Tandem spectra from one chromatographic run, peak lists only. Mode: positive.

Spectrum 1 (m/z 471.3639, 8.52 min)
[469.3154 99], [453.3372 31], [326.2367 44], [325.4057 34], [325.2384 101], [323.1875 35], [305.2118 33], [287.1232 40], [253.1743 36], [237.1505 62], [189.9212 41], [182.1236 94], [181.1196 463], [175.1526 33], [167.0869 36], [166.0859 51], [165.0881 999], [163.1439 48], [138.0799 46], [136.0613 34], [128.0630 39], [111.0664 41]

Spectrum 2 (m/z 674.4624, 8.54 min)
[639.4199 54], [584.3658 44], [583.3716 44], [545.3051 98], [528.3094 141], [527.2965 277], [490.2414 36], [489.2577 129], [473.2450 55], [472.2361 41], [471.2334 317], [435.1936 41], [434.1909 45], [433.1861 256], [416.1863 78], [415.1714 459], [380.2528 40], [379.2454 53], [374.1360 35], [324.1892 312], [323.1860 999], [269.1388 38], [268.1252 158], [267.1229 854], [219.1730 69], [205.1216 52], [184.0728 310], [163.1107 37]

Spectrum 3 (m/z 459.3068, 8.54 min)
[459.3055 999], [457.3518 238], [401.2926 38], [398.3258 32], [364.2992 27], [257.0789 27], [220.1777 64], [219.8800 52], [202.1374 34], [194.9560 31], [184.0723 51], [179.1086 40], [150.1364 46], [135.1245 37], [126.0670 33], [98.1117 51]

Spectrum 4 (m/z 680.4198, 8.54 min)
[680.4193 999], [665.4653 38], [664.4600 68], [663.5201 41], [663.4468 242], [608.3887 98], [607.3842 341], [553.3226 49], [552.3318 132], [551.3239 476], [537.4894 53], [506.3852 50], [496.2686 75], [495.2644 163], [439.1933 69], [337.1823 39], [327.1342 41], [313.2722 59], [269.1285 37], [252.2727 47], [247.1723 43], [229.1453 109], [210.1282 47], [187.0754 37], [185.0811 68], [184.0724 637], [145.0661 39], [121.0619 46]

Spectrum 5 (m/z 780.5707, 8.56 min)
[723.4897 144], [721.4914 56], [641.5746 34], [639.5548 34], [600.5050 35], [599.4948 87], [597.4769 42], [577.5129 36], [392.2902 46], [389.3103 61], [387.2878 53], [361.2699 100], [339.2897 41], [337.2721 44], [203.1823 32], [185.0783 50], [184.0726 999], [155.0129 31], [146.9804 179]

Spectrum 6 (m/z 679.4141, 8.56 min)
[679.4144 742], [664.4670 64], [663.4550 290], [608.3895 148], [608.2913 89], [607.3908 570], [552.3284 175], [551.3268 556], [536.5135 62], [496.4030 80], [496.2711 164], [495.2663 566], [388.1034 65], [325.2092 63], [319.2257 64], [319.1983 76], [317.2469 69], [313.2728 63], [296.1225 69], [292.2354 73], [282.2135 63], [251.1295 179], [193.1172 66], [184.0729 999], [159.0654 61], [152.0792 67], [124.9971 71], [112.1192 82]

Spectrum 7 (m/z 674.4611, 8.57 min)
[645.5942 47], [616.3936 52], [559.3491 58], [545.2988 63], [529.3367 74], [528.2978 76], [527.3011 60], [523.3114 57], [500.2921 72], [490.3720 51], [473.2446 47], [472.2430 45], [433.1794 57], [381.2146 44], [370.2278 52], [323.1863 119], [295.1535 46], [289.2917 54], [285.2449 58], [276.1557 74], [267.1184 231], [264.2663 56], [249.2508 47], [186.0782 47], [184.0727 999], [180.0656 57], [135.1112 57], [124.9975 60]

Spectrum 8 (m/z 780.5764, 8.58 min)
[780.5649 96], [724.4949 36], [723.4984 73], [639.5667 45], [637.5546 31], [599.5051 123], [597.4885 49], [577.5334 30], [389.2964 66], [388.2889 41], [387.2895 107], [361.2722 97], [337.2743 49], [203.1739 32], [189.1634 34], [184.0727 999], [146.9836 67], [97.1025 31]

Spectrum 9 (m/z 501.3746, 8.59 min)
[499.3001 51], [361.2652 34], [325.2313 140], [253.1758 210], [253.1091 32], [239.1645 33], [201.1301 35], [199.0930 55], [197.0824 30], [190.1166 31], [189.1565 39], [182.1199 48], [181.1188 203], [179.1046 32], [167.0890 79], [166.0898 59], [165.0881 999], [164.0793 32], [151.0724 38], [113.0799 36], [111.0650 33]

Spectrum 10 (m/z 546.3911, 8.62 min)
[546.3895 103], [531.2942 72], [529.3875 55], [472.3623 86], [403.2300 56], [393.3959 249], [392.3881 518], [384.2269 67], [375.3778 292], [374.3786 999], [283.1902 73], [277.1545 86], [264.2630 100], [263.1231 94], [243.1509 87], [240.0977 67], [234.2178 54], [213.1257 61], [197.1533 73], [185.0904 57], [155.0044 67], [147.1182 60], [140.1418 53], [133.0638 86], [119.0864 290], [110.1029 65], [93.0752 60], [91.0539 65]

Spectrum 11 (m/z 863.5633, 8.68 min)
[828.4582 77], [798.5408 87], [710.9739 102], [675.5350 78], [608.3378 89], [606.5638 117], [605.5503 399], [604.5319 428], [603.5343 999], [602.5160 91], [601.5172 220], [525.1500 75], [334.1671 85], [268.2758 87], [265.2658 72], [246.1284 81], [241.1407 69], [222.1014 90], [208.0010 75], [204.0905 128], [187.0913 69], [186.0748 109], [184.0717 340], [156.1801 81], [121.0683 70], [113.0619 90], [109.1003 77], [95.0870 156]

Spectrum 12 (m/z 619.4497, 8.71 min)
[617.4960 473], [615.3621 467], [509.2220 413], [506.2738 521], [489.2368 568], [451.2382 437], [425.3069 527], [374.2184 383], [365.1893 425], [363.2152 616], [303.2670 401], [282.2814 431], [279.0010 425], [264.2583 545], [263.2380 383], [239.0822 532], [229.1419 808], [197.1728 509], [175.1319 694], [173.0816 604], [168.0657 383], [157.1167 568], [139.0168 455], [138.0530 796], [117.0885 641], [115.0762 575], [108.0833 999], [87.0442 868]

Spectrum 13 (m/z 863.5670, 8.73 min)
[860.5347 94], [787.5900 70], [782.8575 73], [681.5588 65], [644.7205 83], [605.5432 271], [604.5347 438], [604.4871 81], [603.5320 999], [590.3558 69], [531.5131 71], [520.5154 68], [468.3450 67], [459.3002 66], [389.2845 82], [321.1723 76], [307.1858 66], [297.1048 73], [296.1628 80], [284.0227 101], [267.2667 67], [257.2266 67], [229.1415 72], [207.9953 82], [186.0761 68], [185.0765 88], [184.0757 323], [146.9792 68]

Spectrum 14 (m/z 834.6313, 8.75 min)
[832.6562 47], [832.5727 41], [831.7077 44], [830.6993 50], [777.5901 46], [777.5464 53], [776.5938 150], [775.5226 46], [748.4888 100], [697.6342 43], [693.6126 44], [653.5389 95], [651.5222 58], [650.5942 50], [575.4980 65], [520.3125 45], [474.3779 96], [363.2747 52], [362.2774 83], [361.2724 279], [321.2880 43], [194.1976 41], [193.1085 42], [185.0747 43], [184.0723 999], [179.1189 51], [163.1476 54], [146.9842 60]

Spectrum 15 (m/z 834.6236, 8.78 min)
[832.5923 85], [777.5912 98], [776.5974 87], [775.5126 101], [773.5111 80], [747.4840 58], [693.6167 74], [653.5496 67], [652.5944 68], [652.5336 83], [651.5758 90], [651.5465 64], [650.5834 141], [649.5099 97], [577.5099 92], [474.3618 114], [378.3921 57], [363.2893 181], [361.2728 298], [207.9976 73], [189.1693 87], [187.1465 62], [186.0800 82], [185.0730 73], [184.0722 999], [177.1332 60], [146.9838 56], [125.1356 56]

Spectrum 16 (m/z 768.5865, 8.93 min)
[768.5874 161], [710.5156 80], [709.5161 150], [563.5377 32], [185.0769 38], [184.0734 999], [146.9817 61]

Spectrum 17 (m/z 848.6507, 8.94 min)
[848.6458 258], [846.6271 147], [792.5801 91], [791.5920 103], [790.5759 78], [789.5721 127], [788.5639 30], [787.5563 72], [645.6243 30], [643.5922 39], [374.2630 31], [185.0750 67], [184.0731 999], [146.9828 54]

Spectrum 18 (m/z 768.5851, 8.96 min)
[768.5875 135], [709.5108 123], [627.5364 33], [185.0786 43], [184.0729 999], [146.9813 64]

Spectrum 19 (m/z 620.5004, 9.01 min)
[620.5051 999], [618.4138 196], [558.0327 115], [557.3928 102], [540.0024 496], [536.4064 169], [427.2694 133], [409.2623 145], [391.2611 138], [353.9722 129], [346.2130 156], [325.2218 117], [308.1884 126], [294.1578 156], [284.2962 117], [265.0141 115], [217.0823 133], [212.0090 164], [184.0703 298], [178.0862 176], [170.0891 203], [151.1013 124], [139.0605 257], [125.0015 133], [105.1025 156], [104.1083 828], [95.0836 235]

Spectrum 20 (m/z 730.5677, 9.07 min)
[727.5746 35], [668.4846 58], [667.4866 45], [543.4957 36], [392.2908 99], [339.2899 234], [338.2718 79], [337.2725 344], [307.2977 30], [185.0744 31], [184.0728 999]

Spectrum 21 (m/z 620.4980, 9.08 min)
[620.5063 999], [618.4904 190], [558.4100 267], [558.0173 202], [557.4001 145], [540.0150 440], [522.2562 120], [505.2819 135], [455.9923 151], [444.1859 116], [418.2541 139], [416.9573 149], [393.9756 153], [392.3619 130], [370.3177 133], [353.9567 206], [322.1585 130], [320.1445 188], [298.1690 112], [293.1735 120], [273.2905 126], [247.9321 139], [246.1897 137], [233.0040 226], [185.0720 306], [184.0988 133], [184.0713 683], [104.1068 442]

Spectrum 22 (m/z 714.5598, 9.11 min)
[704.5850 57], [703.5831 95], [666.5177 40], [666.4764 65], [575.5011 118], [542.4857 42], [378.2859 51], [339.2964 44], [185.0748 95], [184.0726 999]

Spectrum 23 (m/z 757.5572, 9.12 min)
[757.5508 109], [754.5710 51], [725.5615 32], [615.5622 40], [614.5634 77], [613.5547 109], [339.2874 40], [337.2738 31], [185.0754 45], [184.0729 999]

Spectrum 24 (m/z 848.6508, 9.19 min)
[848.6524 133], [846.6342 98], [790.5850 33], [789.5735 86], [787.5447 66], [520.4044 31], [363.1815 33], [186.0742 32], [185.0764 65], [184.0736 999], [182.0964 30], [146.9842 81], [86.0977 42]

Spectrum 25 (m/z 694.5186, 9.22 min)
[692.5843 67], [692.5188 203], [621.4243 63], [555.4916 52], [552.4935 59], [550.5322 85], [508.4005 56], [451.3582 58], [425.3192 80], [419.2932 85], [407.3004 113], [389.2391 108], [368.9878 60], [367.2641 65], [352.1662 86], [349.2475 78], [335.2599 67], [299.7306 59], [251.2342 53], [233.1601 88], [204.1572 82], [185.0792 75], [184.0723 999], [175.1329 280], [174.1167 74], [157.1231 211], [117.0907 172], [116.0819 71]

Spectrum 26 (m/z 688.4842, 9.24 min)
[686.5148 56], [685.4195 85], [613.3893 67], [557.4115 58], [550.5098 61], [547.4702 81], [486.2839 67], [448.2817 56], [429.3476 55], [425.3150 185], [387.2322 55], [387.1710 55], [382.2780 97], [325.1183 80], [314.1977 69], [309.1290 53], [299.2863 60], [291.2130 135], [264.1801 65], [251.1858 54], [184.0726 999], [175.1327 151], [159.1383 59], [157.1236 138], [118.1052 55], [117.0853 80], [115.0737 119], [101.0929 63]

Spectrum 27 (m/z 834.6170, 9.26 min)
[832.5868 69], [832.4564 31], [777.5288 49], [776.5786 34], [775.5835 48], [775.5159 49], [774.5834 64], [696.6566 32], [695.6304 69], [693.6090 65], [652.5917 52], [651.5231 92], [362.2731 31], [361.2776 161], [186.0809 53], [185.0755 103], [184.0729 999], [164.9950 43], [164.0088 36], [146.9879 35]

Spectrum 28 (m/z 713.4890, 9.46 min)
[667.4919 110], [666.4810 148], [654.4490 89], [651.4343 57], [639.4036 63], [591.4827 70], [577.5058 57], [575.4897 177], [543.4908 65], [542.4849 262], [503.5072 57], [482.3023 125], [440.2614 116], [370.1868 116], [352.1708 120], [339.2915 104], [334.1632 332], [311.1507 61], [288.1604 62], [275.1335 61], [271.1523 67], [268.1181 58], [207.1046 65], [185.0741 151], [184.0723 999], [125.0253 62], [124.9963 130], [117.0867 61]

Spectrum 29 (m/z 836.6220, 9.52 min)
[836.6116 111], [834.6033 131], [833.6293 53], [832.5728 51], [777.5956 43], [777.5685 40], [776.6087 55], [653.5551 49], [652.5898 53], [651.5423 44], [363.2868 79], [361.2718 62], [185.0763 132], [184.0727 999], [146.9825 68]

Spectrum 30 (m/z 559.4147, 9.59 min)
[559.4122 51], [469.3494 67], [448.2534 45], [441.3243 41], [413.2936 50], [405.3317 30], [365.2431 34], [337.2344 120], [312.2241 44], [309.2017 146], [297.2027 30], [295.1854 37], [281.1749 49], [277.1419 35], [235.1140 33], [199.0958 49], [197.0783 58], [193.1579 34], [193.1199 241], [181.0860 35], [179.0944 55], [178.0965 52], [177.0881 999], [154.0995 39], [153.0873 75]

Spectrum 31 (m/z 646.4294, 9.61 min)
[646.4278 999], [587.4103 28], [586.4102 134], [534.3106 103], [475.2841 22], [474.2690 57], [397.2520 37], [361.2175 21], [355.2529 21], [351.1694 23], [302.1411 29], [296.1440 23], [287.1465 24], [285.1382 25], [282.1563 27], [281.1492 28], [280.1520 93], [264.1546 28], [263.1414 35], [262.1408 92], [244.1297 20], [234.1515 142], [225.1126 43], [219.1063 21], [197.1577 27], [176.1416 44], [171.1227 34], [159.0788 20]

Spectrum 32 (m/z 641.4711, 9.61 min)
[639.4054 31], [336.1850 31], [322.1625 43], [298.1613 70], [281.1553 102], [280.1539 999], [263.1469 34], [262.1392 189], [235.1440 53], [234.1484 442], [207.1408 79], [89.0609 34]

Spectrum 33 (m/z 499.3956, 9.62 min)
[499.3918 999], [384.2099 54], [361.2745 56], [332.3006 48], [293.2296 44], [271.2336 51], [269.1333 45], [209.1511 47], [139.1196 53], [137.0967 57], [85.0981 48]

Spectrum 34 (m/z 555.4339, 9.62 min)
[446.2367 36], [254.1355 111], [237.1294 143], [236.1279 999], [234.1129 31], [209.1367 47], [208.1329 167], [182.1258 48], [181.1228 394], [179.0695 36]

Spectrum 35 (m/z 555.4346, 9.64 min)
[255.0881 32], [254.1388 191], [252.1222 96], [238.1322 31], [237.1320 97], [236.1273 999], [234.1110 35], [221.0837 33], [208.1311 198], [182.1268 53], [181.1502 39], [181.1212 363], [175.0744 34], [163.1098 38], [123.1136 33]

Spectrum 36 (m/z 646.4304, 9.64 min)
[646.4265 999], [644.4171 88], [587.4110 90], [586.4035 146], [584.3893 55], [535.3055 77], [534.2949 53], [531.3672 35], [477.2275 36], [474.2810 57], [422.1685 52], [391.2127 37], [285.1319 120], [281.1552 116], [280.1498 143], [278.1375 45], [263.1480 37], [252.1656 41], [251.1254 39], [250.1515 37], [249.1103 38], [239.0981 62], [235.1366 38], [234.1498 253], [225.1103 87], [203.1054 36], [197.1517 66], [182.1131 35]

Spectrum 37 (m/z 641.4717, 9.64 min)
[639.4344 60], [579.4117 39], [542.4617 37], [478.3145 57], [477.3142 235], [408.2734 70], [365.2684 40], [355.0838 39], [340.1683 40], [322.1578 95], [320.1413 48], [312.1481 41], [303.1298 47], [298.1631 141], [281.1558 155], [280.1547 999], [278.1346 228], [263.1512 57], [262.1414 180], [252.1589 50], [235.1494 57], [234.1483 531], [216.1492 39], [207.1366 118], [189.1402 48], [188.1423 42], [177.0518 39], [101.1156 44]

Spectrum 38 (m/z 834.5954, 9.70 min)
[834.5951 72], [832.5804 95], [817.5919 69], [816.5795 158], [777.5450 55], [776.5952 138], [774.5742 63], [654.5322 47], [652.5972 91], [651.5311 47], [494.4839 81], [493.4805 304], [492.4770 797], [475.4663 70], [474.4661 267], [463.4686 53], [462.4654 75], [363.2889 83], [361.2736 92], [282.2774 108], [265.2729 84], [264.2692 540], [254.2495 62], [237.2421 174], [236.2364 623], [185.0782 77], [184.0736 999], [146.9826 148]

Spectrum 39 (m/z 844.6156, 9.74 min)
[844.6213 194], [842.6611 83], [842.5923 82], [789.5742 66], [787.5522 106], [785.5411 113], [783.5372 62], [674.4224 46], [665.5918 57], [661.5471 68], [659.5156 56], [605.5585 35], [480.2854 40], [423.2000 35], [388.1772 53], [340.2895 35], [307.2949 48], [251.1292 39], [207.1523 51], [195.1009 36], [193.1938 39], [185.0794 128], [184.2123 40], [184.0727 999], [180.0846 54], [125.0025 60], [119.0880 51], [107.0880 43]

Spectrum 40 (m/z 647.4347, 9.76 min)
[647.4281 999], [588.4000 167], [586.4847 133], [586.4037 441], [586.2785 128], [585.3904 156], [584.3826 281], [568.4161 216], [526.3944 160], [509.4653 150], [475.2516 153], [474.2845 180], [361.2679 123], [344.1669 155], [320.1862 160], [307.2127 123], [302.1406 163], [284.3067 141], [281.1593 340], [280.1551 186], [277.2127 160], [263.2560 133], [262.1516 164], [253.1386 136], [250.1390 152], [234.1628 188], [216.1952 130], [201.0727 137]

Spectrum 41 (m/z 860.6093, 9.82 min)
[858.7087 42], [857.7097 65], [844.6025 36], [843.5912 117], [842.5931 194], [799.5383 38], [675.5457 35], [520.4942 83], [519.4964 309], [518.4911 800], [501.4859 48], [500.4837 172], [489.4880 37], [488.4796 100], [474.3541 45], [424.3175 36], [384.1597 33], [305.9830 35], [280.2636 90], [263.2564 115], [262.2540 711], [256.2833 34], [256.2602 50], [250.2538 52], [187.1112 33], [185.0742 33], [184.0736 999], [146.9807 59]

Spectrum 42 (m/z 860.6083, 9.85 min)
[858.7234 53], [858.6349 73], [856.6964 47], [843.6011 46], [842.6019 97], [735.5466 32], [675.5330 31], [519.4950 96], [518.4926 235], [500.4894 66], [475.3621 32], [383.1648 33], [280.2639 48], [264.2733 37], [263.2551 59], [262.2513 174], [186.0799 43], [185.0896 66], [184.0737 999], [146.9828 36]

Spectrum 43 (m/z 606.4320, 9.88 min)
[606.4367 843], [495.3200 103], [494.3072 176], [435.2939 208], [434.2949 326], [383.1865 88], [380.2080 88], [365.1785 278], [364.1782 224], [337.1853 278], [336.1816 383], [323.1864 93], [322.1607 619], [277.1608 239], [276.1577 999], [260.1285 141], [259.1489 140], [258.1467 447], [237.1183 97], [235.1334 463], [234.1403 90], [230.2870 111], [217.1202 733], [201.1292 106], [190.1270 120], [189.1307 213], [149.0979 119], [119.0852 103]

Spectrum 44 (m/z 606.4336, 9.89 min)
[606.4326 639], [495.2981 85], [494.3083 280], [476.2977 94], [435.2914 147], [434.2912 517], [383.1884 125], [365.1861 116], [364.1750 285], [337.1910 207], [336.1820 754], [322.1647 817], [304.1573 120], [295.1731 116], [277.1651 238], [276.1577 999], [264.2711 79], [258.1504 660], [235.1327 257], [234.1499 128], [227.1145 81], [217.1223 526], [190.1261 232], [189.1294 221], [149.0965 182], [139.0802 80], [131.0741 77], [127.1103 94]

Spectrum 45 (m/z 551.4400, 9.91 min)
[551.4404 256], [468.3838 147], [467.3915 336], [440.3084 108], [439.3131 184], [373.0831 59], [356.2602 319], [355.2572 999], [338.2388 94], [337.2484 290], [328.1985 70], [309.2510 208], [299.3116 61], [296.2662 79], [292.2242 89], [244.1251 93], [243.1283 282], [236.1187 65], [225.1634 75], [225.1224 865], [205.1943 53], [198.1120 57], [197.1231 97], [180.1057 93], [179.1154 190], [137.0875 95], [137.0553 110], [99.0470 89]

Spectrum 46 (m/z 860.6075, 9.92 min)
[860.6131 90], [858.6153 140], [857.7165 121], [856.6954 84], [856.6032 62], [842.6100 82], [803.6091 51], [801.5212 58], [725.5637 76], [721.6391 52], [688.4627 60], [688.3615 48], [601.5098 54], [592.4778 62], [544.3677 46], [518.4986 286], [516.2946 53], [504.1489 47], [478.3209 47], [465.3484 49], [390.2048 63], [264.2668 77], [263.2580 111], [187.0848 47], [185.0778 192], [184.0733 999], [124.9959 64], [86.0985 61]

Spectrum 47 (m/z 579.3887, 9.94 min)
[579.3864 999], [577.4919 40], [577.3605 129], [515.4311 47], [475.3325 43], [467.2563 97], [465.2413 72], [420.2776 38], [412.1992 59], [355.1406 54], [350.1666 48], [313.2900 51], [313.1995 54], [282.2892 77], [255.1181 54], [247.1324 54], [212.0953 44], [195.0668 60], [169.0841 54], [117.0863 59], [98.9825 68]

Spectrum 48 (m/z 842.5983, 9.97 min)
[842.5990 146], [840.5854 41], [839.6429 45], [786.5537 57], [785.6045 31], [785.5374 96], [784.5328 82], [783.5406 144], [772.5095 34], [660.5323 45], [658.5027 38], [639.5638 33], [424.1818 42], [406.1975 43], [398.2186 33], [389.2996 36], [364.1597 58], [309.1349 36], [267.2605 30], [227.1946 33], [185.0770 67], [184.0741 999], [150.0557 37]

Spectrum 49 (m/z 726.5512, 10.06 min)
[726.5509 110], [724.5347 85], [667.4838 238], [666.4796 852], [589.5513 115], [588.5397 60], [587.5386 187], [583.5054 64], [543.4936 359], [542.4890 829], [392.2946 240], [365.3044 58], [364.2623 192], [363.2877 66], [362.2767 168], [361.2716 594], [339.2880 561], [338.2783 165], [337.2745 884], [330.2776 63], [307.2964 64], [284.2975 72], [279.2646 120], [266.2854 108], [185.0762 108], [184.0734 999], [146.9823 133], [123.1147 58]

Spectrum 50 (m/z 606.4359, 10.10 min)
[606.4351 127], [546.4171 83], [435.2933 68], [434.2901 161], [416.2859 43], [388.2847 58], [323.1690 199], [322.1642 999], [305.1580 36], [304.1536 182], [277.1613 77], [276.1600 313], [258.1508 73], [235.1330 49], [217.1278 42], [216.1370 48], [207.1394 31], [192.0643 35], [175.1100 35]

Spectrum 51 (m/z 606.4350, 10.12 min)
[606.4367 137], [547.4302 48], [546.4143 138], [435.2943 106], [434.2897 395], [416.2856 57], [388.2855 96], [324.1710 40], [323.1663 237], [322.1644 999], [305.1588 44], [304.1535 199], [280.1498 34], [277.1652 57], [276.1582 355], [235.1333 52], [217.1197 88]

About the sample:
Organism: Homo sapiens
Acquired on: maXis
Sample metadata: material: sputum; clinical group: cystic fibrosis; method: Bruker maXis Impact II, C18 reversed-phase LC-MS/MS; extract: ethyl acetate and methanol
Dataset: Longitudinal CF Sputum Samples
Accession: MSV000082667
